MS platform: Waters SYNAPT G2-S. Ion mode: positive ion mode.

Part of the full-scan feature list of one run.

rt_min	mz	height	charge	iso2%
2.40	496.420	2.2e3	-	-
2.40	717.463	1.9e3	-	-
2.48	700.556	3.1e3	-	-
2.48	218.121	2.3e3	-	-
2.53	195.149	2.2e3	-	-
2.53	199.181	2.2e3	-	-
2.53	857.598	2.1e3	-	-
2.53	241.204	2.0e3	-	-
2.53	1024.619	1.9e3	-	-
2.58	393.299	1.4e4	1	-
2.68	319.226	2.0e3	-	-
2.68	211.110	2.0e3	-	-
2.74	229.107	2.0e3	-	-
2.74	314.160	1.8e3	-	-
2.79	392.289	2.0e3	-	-
2.79	632.394	1.9e3	-	-
2.79	1053.769	1.8e3	-	-
2.84	906.683	3.0e3	-	-
2.84	311.313	2.5e3	-	-
2.84	95.086	2.4e3	-	-
2.84	155.047	2.2e3	-	-
2.84	517.312	2.1e3	-	-
2.84	133.102	1.9e3	-	-
2.84	1084.656	1.9e3	-	-
2.84	187.126	1.8e3	-	-
2.89	407.337	2.0e3	-	-
2.89	545.344	1.8e3	-	-
2.97	180.113	2.0e3	-	-
2.97	172.170	1.9e3	-	-
3.02	344.228	2.2e3	-	-
3.02	325.271	2.0e3	-	-
3.02	719.946	1.9e3	-	-
3.12	736.488	2.2e3	-	-
3.12	634.449	2.1e3	-	-
3.27	256.136	2.2e3	-	-
3.45	338.230	2.8e3	-	-
3.45	617.886	2.7e3	-	-
3.50	705.938	3.1e3	-	-
3.50	333.147	2.8e3	-	-
3.50	511.327	2.7e3	-	-
